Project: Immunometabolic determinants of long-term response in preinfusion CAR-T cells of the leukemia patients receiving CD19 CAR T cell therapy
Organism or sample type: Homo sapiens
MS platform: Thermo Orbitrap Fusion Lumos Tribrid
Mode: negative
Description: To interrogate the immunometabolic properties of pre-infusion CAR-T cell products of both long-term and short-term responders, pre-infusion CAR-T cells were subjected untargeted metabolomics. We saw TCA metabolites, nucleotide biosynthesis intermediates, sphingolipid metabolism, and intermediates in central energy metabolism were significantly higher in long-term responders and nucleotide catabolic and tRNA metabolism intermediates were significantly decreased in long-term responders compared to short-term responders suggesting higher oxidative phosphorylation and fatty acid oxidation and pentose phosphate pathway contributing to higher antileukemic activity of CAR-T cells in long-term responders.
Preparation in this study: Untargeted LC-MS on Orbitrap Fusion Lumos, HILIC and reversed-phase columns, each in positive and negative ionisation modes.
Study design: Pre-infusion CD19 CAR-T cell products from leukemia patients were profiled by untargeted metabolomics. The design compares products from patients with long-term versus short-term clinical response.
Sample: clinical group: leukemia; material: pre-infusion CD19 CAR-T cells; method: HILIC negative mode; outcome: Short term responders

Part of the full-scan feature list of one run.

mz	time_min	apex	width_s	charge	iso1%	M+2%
485.069	0.85	1.3e5	5	1	29	-
165.041	0.86	2.6e5	3	-	-	-
94.981	0.86	2.4e5	4	-	-	-
227.973	0.86	1.3e5	82	-	-	-
400.122	0.86	1.2e5	10	-	-	-
197.808	0.86	1.1e5	8	-	-	-
195.811	0.86	7.8e4	8	-	-	-
225.007	0.86	6.1e4	4	-	-	-
199.806	0.86	5.2e4	7	-	-	-
405.265	0.86	5.1e4	2	-	-	-
443.247	0.86	5.0e4	2	-	-	-
149.010	0.86	4.2e4	3	-	-	-
447.064	0.86	4.2e4	2	-	-	-
220.147	0.86	4.1e4	15	-	-	-
432.954	0.86	4.0e4	4	-	-	-
637.174	0.86	3.4e4	4	-	-	-
112.992	0.86	3.3e4	10	-	-	-
142.020	0.86	2.6e4	16	-	-	-
341.966	0.87	1.3e5	7	-	-	-
311.975	0.87	1.3e5	3	-	-	-
655.422	0.87	6.7e4	3	-	-	-
583.187	0.87	5.6e4	3	-	-	-
421.227	0.87	5.2e4	5	-	-	-
191.108	0.87	5.0e4	53	-	-	-
235.121	0.87	3.8e4	4	-	-	-
699.292	0.87	3.3e4	6	-	-	-
671.418	0.87	2.9e4	4	-	-	-
91.022	0.88	1.5e5	3	-	-	-
297.047	0.88	1.5e5	3	1	22	-
267.090	0.88	7.2e4	49	-	-	-
653.170	0.88	5.7e4	4	-	-	-
93.001	0.88	5.1e4	3	-	-	-
329.047	0.88	3.8e4	2	-	-	-
369.051	0.89	1.4e5	2	-	-	-
136.892	0.89	1.1e5	3	-	-	-
215.015	0.89	1.1e5	59	-	-	-
373.045	0.89	6.4e4	4	-	-	-
135.895	0.89	3.7e4	4	-	-	-
302.055	0.89	3.4e4	2	-	-	-
278.987	0.89	2.7e4	15	-	-	-
